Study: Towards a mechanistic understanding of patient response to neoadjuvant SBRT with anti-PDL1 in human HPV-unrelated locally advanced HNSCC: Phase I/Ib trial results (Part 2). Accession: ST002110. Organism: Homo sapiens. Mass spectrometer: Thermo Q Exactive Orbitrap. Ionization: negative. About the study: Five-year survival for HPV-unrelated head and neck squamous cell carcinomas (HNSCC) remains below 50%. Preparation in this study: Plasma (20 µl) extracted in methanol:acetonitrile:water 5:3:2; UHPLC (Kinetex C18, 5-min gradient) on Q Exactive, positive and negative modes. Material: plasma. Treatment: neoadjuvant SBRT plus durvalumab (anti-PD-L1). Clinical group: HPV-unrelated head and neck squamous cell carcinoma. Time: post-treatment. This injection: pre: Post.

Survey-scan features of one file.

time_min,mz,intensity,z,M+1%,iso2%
0.69,680.750,1.8e7,1,13,2
0.69,230.012,1.6e7,1,8,4
0.69,526.762,9.4e6,1,8,-
0.69,398.849,9.4e6,1,8,-
0.69,129.054,6.7e6,1,6,-
0.69,694.766,6.0e6,1,13,-
0.69,130.086,5.1e6,1,6,-
0.69,312.948,4.9e6,1,11,-
0.69,458.871,4.2e6,1,12,-
0.69,276.799,3.7e6,-,-,-
0.69,180.066,3.1e6,-,-,-
0.69,586.783,2.9e6,1,10,-
0.69,271.080,2.5e6,1,9,-
0.69,83.049,2.0e6,-,-,-
0.69,246.007,2.0e6,-,-,-
0.69,702.732,2.0e6,1,10,-
0.69,151.039,1.9e6,-,-,-
0.69,748.737,1.8e6,1,15,-
0.69,472.886,1.6e6,1,11,-
0.69,612.762,1.6e6,-,-,-
0.69,184.058,1.5e6,1,8,-
0.69,198.074,1.5e6,1,6,-
0.69,770.719,1.5e6,1,12,-
0.69,356.099,1.4e6,1,18,-
0.69,194.891,1.0e6,-,-,-
0.69,112.050,1.0e6,-,-,-
0.69,670.721,9.0e5,-,-,-
0.69,243.062,8.6e5,-,-,-
0.69,285.095,8.6e5,1,11,-
0.69,212.002,8.5e5,-,-,-
0.69,784.735,7.9e5,1,13,-
0.69,716.747,6.9e5,1,13,-
0.69,762.753,6.7e5,1,21,-
0.69,181.991,6.4e5,-,-,-
0.69,354.083,6.0e5,-,-,-
0.69,634.744,5.8e5,-,-,-
0.69,173.008,5.7e5,-,-,-
0.69,121.028,4.9e5,-,-,-
0.69,262.013,4.8e5,-,-,-
0.69,838.707,4.8e5,1,21,-
0.69,99.007,4.5e5,-,-,-
0.69,462.841,4.4e5,-,-,-
0.69,197.042,4.4e5,-,-,-
0.69,224.061,4.3e5,-,-,-
0.69,207.050,4.3e5,-,-,-
0.69,816.725,3.6e5,-,-,-
0.69,186.113,3.6e5,-,-,-
0.69,852.723,3.5e5,-,-,-
0.69,838.844,3.4e5,-,-,-
0.69,751.824,3.3e5,-,-,-
0.69,248.054,3.3e5,-,-,-
0.69,181.050,3.2e5,-,-,-
0.69,188.985,3.1e5,-,-,-
0.69,339.067,3.0e5,-,-,-
0.69,208.907,2.8e5,-,-,-
0.69,776.769,2.7e5,-,-,-
0.69,590.753,2.7e5,-,-,-
0.69,93.033,2.6e5,-,-,-
0.69,212.090,2.6e5,-,-,-
0.69,146.081,2.5e5,-,-,-
0.69,164.071,1.0e6,1,8,-
0.69,230.996,3.5e5,-,-,-
0.69,100.932,2.3e5,-,-,-
0.71,262.976,2.8e6,1,6,2
0.71,344.979,2.0e6,1,9,-
0.71,412.967,1.2e6,1,8,-
0.71,426.982,9.6e5,1,9,-
0.71,480.954,9.4e5,1,10,-
0.71,494.970,7.4e5,1,11,-
0.71,508.985,5.2e5,1,10,-
0.71,562.957,4.7e5,-,-,-
0.71,576.973,4.2e5,1,11,-
0.71,630.945,3.5e5,-,-,-
0.71,644.960,2.8e5,1,15,-
0.71,523.001,2.7e5,1,11,-
0.71,455.014,2.5e5,-,-,-
0.71,145.097,2.2e5,-,-,-
0.72,112.984,2.4e7,-,-,-
0.72,330.964,2.6e6,1,6,2
0.72,398.951,1.5e6,1,8,-
0.72,466.938,1.1e6,-,-,-
0.72,534.926,7.1e5,-,-,-
0.72,616.929,4.7e5,1,9,-
0.73,548.942,6.5e5,1,11,-
0.73,684.917,2.6e5,1,15,-
0.73,97.039,2.3e5,-,-,-
0.74,602.913,5.2e5,1,12,-
0.74,670.901,2.7e5,1,15,-
0.75,248.960,5.0e6,1,5,1
0.75,316.948,3.7e6,1,5,2
0.75,180.972,2.7e6,-,-,-
0.75,384.935,1.9e6,1,6,2
0.75,452.923,1.2e6,1,7,-
0.75,520.910,6.6e5,1,12,4
0.75,113.988,5.0e5,-,-,-
0.75,588.898,4.5e5,-,-,-
0.75,238.931,4.3e5,-,-,-
0.75,306.919,3.8e5,-,-,-
0.75,374.906,2.3e5,-,-,-
0.76,370.958,3.1e5,1,8,-
0.77,490.900,2.2e5,-,-,-
0.78,288.953,6.4e5,1,4,-
0.78,356.940,3.3e5,1,6,-
0.78,302.969,2.9e5,1,6,-
0.78,422.912,2.3e5,-,-,-
0.78,220.965,4.5e5,-,-,-
0.78,354.925,3.9e5,1,6,-
0.79,203.092,6.5e6,1,10,1
0.79,271.080,7.6e5,1,10,-
0.79,83.049,4.1e5,-,-,-
0.79,187.097,3.9e5,1,10,-
0.80,218.949,1.3e6,1,3,2
0.80,152.977,8.0e5,1,2,-
0.80,286.937,6.1e5,1,5,-
0.80,99.005,5.5e5,1,2,-
0.80,258.942,4.8e5,-,-,-
0.80,326.930,3.0e5,-,-,-
0.80,84.989,9.9e5,-,-,-
0.80,190.954,6.7e5,1,2,-
0.83,228.931,2.7e5,-,-,-
0.84,162.959,4.9e5,-,-,-
0.88,180.066,7.2e5,1,8,-
0.88,135.030,2.6e5,-,-,-
0.88,130.086,1.7e6,1,7,-
0.89,134.893,6.6e5,-,-,-
0.89,94.979,2.4e5,-,-,-
0.96,75.007,2.5e5,-,-,-
0.96,696.745,2.4e5,1,15,-
0.96,172.993,2.4e5,-,-,-
0.99,100.998,3.4e5,-,-,-
1.01,98.023,2.4e5,-,-,-
1.03,126.904,3.8e7,-,-,-
1.03,380.714,1.4e6,-,-,-
1.04,440.860,2.6e6,1,11,1
1.04,568.772,2.5e6,1,11,1
1.04,526.762,7.7e5,1,8,-
1.04,398.849,7.2e5,1,8,-
1.04,680.750,7.0e5,1,11,-
1.04,312.948,3.7e5,1,10,-
1.04,458.871,3.0e5,1,11,-
1.09,146.960,8.4e5,-,-,-
1.09,158.977,3.9e5,1,10,56
1.19,134.893,4.9e5,-,-,-
1.19,129.054,3.5e5,1,6,-
1.19,85.003,2.5e5,-,-,-
1.19,92.024,2.4e5,-,-,-
1.25,230.012,4.5e5,1,8,5
1.34,203.092,2.6e6,1,9,1
1.34,164.071,5.1e5,1,9,-
1.54,151.039,2.3e5,-,-,-
1.65,115.050,3.1e5,1,4,-
1.65,98.023,3.1e5,-,-,-
1.65,113.034,3.0e5,1,5,-
1.72,263.104,2.3e5,-,-,-
1.73,331.140,1.0e7,1,17,2
1.73,203.082,9.9e6,1,12,-
1.73,170.118,4.7e6,1,9,-
1.73,353.122,3.8e5,-,-,-
1.73,165.065,3.6e5,-,-,-
1.73,271.070,3.4e5,-,-,-
1.73,217.108,2.7e5,-,-,-
1.74,231.123,1.5e8,1,12,1
1.74,83.024,2.1e6,1,3,2
1.74,212.002,2.0e6,-,-,-
1.74,103.013,1.4e6,1,3,-
1.74,116.927,1.3e6,-,-,-
1.74,83.049,1.3e6,-,-,-
1.74,485.237,9.4e5,-,-,-
1.74,121.028,9.4e5,1,10,-
1.74,261.134,8.2e5,1,14,-
1.74,361.082,5.0e5,1,16,-
1.74,224.061,4.8e5,-,-,-
1.74,109.039,4.8e5,1,7,-
1.74,312.823,4.6e5,-,-,-
1.74,216.033,3.7e5,-,-,-
1.74,82.028,3.3e5,-,-,-
1.74,298.807,3.0e5,-,-,-
1.74,172.990,2.8e5,-,-,-
1.74,71.048,2.5e5,-,-,-
1.74,206.942,2.5e5,-,-,-
1.74,127.039,2.4e5,-,-,-
1.74,124.050,2.2e5,-,-,-
1.74,257.139,2.2e5,1,12,-
1.74,463.255,2.4e6,1,23,-
1.74,299.111,2.1e6,1,12,-
1.74,89.023,1.4e6,1,8,19
1.74,267.100,1.0e6,1,13,39
1.74,215.128,7.1e5,1,11,-
1.74,539.249,5.1e5,1,32,-
1.74,289.082,4.2e5,-,-,-
1.74,173.117,4.1e5,-,-,-
1.74,256.155,4.0e5,-,-,-
1.74,188.951,3.9e5,-,-,-
1.74,541.266,2.9e5,1,30,-
1.74,190.948,2.5e5,-,-,-
1.75,150.055,3.5e6,1,9,-
1.75,178.066,2.7e5,-,-,-
1.75,187.006,2.4e7,1,8,4
1.75,263.628,4.4e5,2,34,-
1.75,151.039,4.0e5,1,11,-
1.75,158.118,2.3e5,-,-,-
1.75,107.048,2.2e5,-,-,-
1.76,157.086,4.4e6,1,8,-
1.76,168.988,8.6e5,-,-,-
1.76,146.960,5.3e5,-,-,-
1.76,212.979,3.4e5,-,-,-
1.76,309.101,3.1e5,1,17,-
1.76,270.171,2.6e5,-,-,-
1.76,164.926,2.5e5,-,-,-
1.76,174.955,4.2e6,1,3,1
1.76,188.971,1.3e6,1,4,-
1.76,202.987,3.9e5,-,-,-
1.77,289.165,3.3e5,-,-,-
1.77,255.630,2.4e5,-,-,-
1.78,201.022,3.2e6,1,8,4
1.78,361.082,7.9e5,1,13,-
1.78,203.128,4.3e5,-,-,-
1.78,81.033,2.7e5,-,-,-
1.78,231.123,2.6e8,1,12,1
1.78,463.255,6.5e6,1,22,4
1.78,485.236,1.4e6,1,25,-
1.78,299.111,1.3e6,1,14,-
1.78,733.333,4.7e5,1,40,-
1.78,283.024,4.3e5,-,-,-
1.78,71.048,4.0e5,-,-,-
1.78,547.207,3.4e5,1,27,-
1.79,83.049,2.2e6,1,5,-
1.79,471.208,1.9e6,1,25,7
1.79,267.100,1.4e6,1,12,30
1.79,171.102,7.0e5,1,9,-
1.79,127.039,4.1e5,-,-,-
1.79,295.957,3.4e5,-,-,-
1.79,289.082,3.4e5,1,18,27
1.79,275.054,7.2e5,-,-,-
1.79,259.028,7.0e5,1,9,-
1.79,243.123,4.4e5,-,-,-
1.79,214.144,4.1e5,1,11,-
1.79,221.081,3.6e5,-,-,-
1.79,277.051,3.1e5,-,-,-
1.81,367.158,6.2e5,1,21,-
1.81,185.117,5.8e5,1,11,-
1.81,299.044,4.6e5,-,-,-
1.81,219.113,2.3e5,-,-,-
1.82,359.171,2.3e7,1,19,3
1.82,285.083,4.9e6,1,9,6
1.82,239.077,4.6e6,1,3,18
1.82,179.081,7.6e5,2,19,-
1.82,381.153,5.7e5,1,17,4
1.82,240.077,3.3e5,1,19,5
1.83,299.099,7.6e5,-,-,-
1.83,245.139,7.0e5,1,13,-
1.83,197.807,2.3e5,-,-,-
1.83,448.307,4.7e5,1,33,-
1.84,228.160,8.4e5,1,12,-
1.84,159.102,8.1e5,1,7,-
1.84,207.105,6.3e5,-,-,-
1.84,146.024,4.2e5,1,8,-
1.85,389.182,2.7e6,1,20,3
1.85,173.117,4.6e5,1,9,-
1.86,540.331,2.7e5,1,28,-
1.87,568.362,5.8e5,1,29,6
1.87,229.144,2.5e5,1,13,-
1.88,182.988,2.7e5,-,-,-
1.90,242.176,4.2e6,1,14,1
1.91,417.213,6.2e6,1,22,4
1.91,151.039,5.0e5,1,7,-
1.91,273.134,2.7e5,-,-,-
1.92,221.121,7.2e5,1,8,-
1.92,134.893,3.1e5,-,-,-
1.93,273.171,7.2e5,1,14,-
1.93,277.184,6.6e5,1,13,4
1.93,187.133,2.2e5,1,9,-
1.94,265.148,2.3e6,1,13,4
1.94,545.260,7.6e5,1,27,-
1.94,297.153,7.4e5,1,17,4
1.94,243.160,1.1e6,1,14,-
1.95,291.200,2.8e5,1,16,-
1.95,206.082,2.3e5,-,-,-
1.96,311.169,1.5e6,1,17,4
1.97,329.233,3.0e5,1,18,-
1.98,540.331,1.2e6,1,27,5
1.98,325.184,1.2e6,1,20,4
1.98,445.244,5.3e5,1,24,-
1.98,554.346,3.3e5,1,29,6
1.99,573.292,9.4e5,1,32,-
1.99,165.091,4.1e5,1,10,-
2.00,339.200,6.4e5,1,19,4
2.02,293.176,3.3e5,1,19,-
2.06,143.107,2.2e5,-,-,-
2.13,100.998,1.1e6,-,-,-
2.13,157.122,2.8e5,-,-,-
2.14,103.016,4.4e5,-,-,-
2.18,124.014,2.5e6,1,4,-
2.18,122.035,2.4e6,1,6,-
2.18,118.003,1.1e6,1,6,-
2.18,69.008,7.4e5,-,-,-
2.18,135.030,6.9e5,-,-,-
2.18,123.030,6.8e5,-,-,-
2.18,136.014,4.2e5,-,-,-
2.18,128.011,3.7e5,-,-,-
2.18,121.014,3.6e5,-,-,-
2.18,133.998,3.4e5,-,-,-
2.18,150.030,3.2e5,-,-,-
2.18,165.041,3.1e5,-,-,-
2.18,151.025,2.9e5,-,-,-
2.18,123.019,2.9e5,-,-,-
2.18,146.022,2.6e5,-,-,-
2.18,111.019,2.6e5,-,-,-
2.18,131.011,2.3e5,-,-,-
2.19,99.019,1.4e6,1,3,-
2.19,97.003,7.3e5,-,-,-
2.19,121.027,4.8e5,-,-,-
2.19,109.003,3.6e5,-,-,-
2.19,106.003,3.6e5,-,-,-
2.19,98.023,3.2e5,-,-,-
2.19,103.016,7.1e5,-,-,-
2.19,80.000,6.5e5,-,-,-
2.19,82.016,3.0e5,-,-,-
2.19,93.019,2.6e5,-,-,-
2.21,174.041,1.1e6,-,-,-
2.21,172.025,6.1e5,-,-,-
2.21,171.138,6.0e5,-,-,-
2.21,144.030,3.8e5,-,-,-
2.21,195.042,3.2e5,-,-,-
2.21,190.036,3.2e5,-,-,-
2.21,148.025,2.9e5,-,-,-
2.21,162.041,2.6e5,-,-,-
2.22,141.019,1.9e6,-,-,-
2.22,145.014,1.4e6,-,-,-
2.22,159.030,1.3e6,1,7,-
2.22,119.024,4.6e5,-,-,-
2.22,171.030,4.4e5,-,-,-
2.22,158.035,3.9e5,-,-,-
2.22,198.041,3.9e5,-,-,-
2.22,160.025,3.6e5,-,-,-
2.22,167.035,3.1e5,-,-,-
2.22,175.025,3.1e5,-,-,-
2.22,68.013,2.9e5,-,-,-
2.22,148.014,2.7e5,-,-,-
2.22,180.031,2.5e5,-,-,-
2.22,148.033,2.4e5,-,-,-
2.22,149.009,2.3e5,-,-,-
2.22,161.009,2.3e5,-,-,-
2.22,169.015,2.3e5,-,-,-
2.23,143.035,1.5e6,-,-,-
2.23,155.035,8.9e5,-,-,-
2.23,142.015,8.5e5,1,6,-
2.23,144.019,7.9e5,-,-,-
2.23,146.035,5.8e5,-,-,-
2.23,142.040,3.9e5,-,-,-
2.23,184.026,3.7e5,-,-,-
2.23,157.014,3.4e5,-,-,-
2.23,128.012,3.3e5,-,-,-
2.23,166.015,3.2e5,-,-,-
2.23,140.024,3.0e5,-,-,-
2.23,169.038,2.9e5,-,-,-
2.23,158.010,2.8e5,-,-,-
2.23,183.030,2.6e5,-,-,-
2.23,185.046,2.4e5,-,-,-
2.23,154.027,2.2e5,-,-,-
2.26,82.040,2.7e5,-,-,-
2.26,90.008,4.1e6,-,-,-
2.26,120.019,3.1e6,-,-,-
2.26,92.024,2.9e6,1,4,-
2.26,108.019,2.3e6,1,4,-
2.26,93.008,2.0e6,1,4,-
2.26,117.019,1.5e6,-,-,-
2.26,65.013,1.4e6,-,-,-
2.26,104.024,9.7e5,-,-,-
2.26,132.019,9.1e5,-,-,-
2.26,66.008,8.2e5,-,-,-
2.26,94.003,6.8e5,-,-,-
2.26,107.011,6.7e5,-,-,-
2.26,103.016,6.6e5,-,-,-
2.26,168.031,6.4e5,1,8,-
2.26,102.008,6.4e5,-,-,-
2.26,163.025,6.2e5,-,-,-
2.26,89.013,5.8e5,-,-,-
2.26,144.043,5.7e5,-,-,-
2.26,65.997,5.6e5,-,-,-
2.26,95.024,5.5e5,-,-,-
2.26,149.046,5.5e5,-,-,-
2.26,107.024,5.3e5,-,-,-
2.26,98.011,4.7e5,-,-,-
2.26,138.030,4.3e5,-,-,-
2.26,197.057,4.2e5,-,-,-
2.26,132.030,3.4e5,-,-,-
2.26,121.998,2.6e5,-,-,-
2.26,199.037,2.2e5,-,-,-
2.27,130.027,6.7e5,-,-,-
2.27,183.042,3.5e5,-,-,-
2.27,154.027,2.5e5,-,-,-
2.30,182.046,7.2e5,1,9,-
2.30,186.041,6.5e5,-,-,-
2.30,103.016,5.9e5,-,-,-
2.39,199.170,3.0e5,-,-,-
2.44,186.113,2.4e5,-,-,-
2.46,375.293,1.4e6,1,22,-
2.46,389.309,4.5e5,1,26,-
2.54,277.217,2.5e6,1,18,-
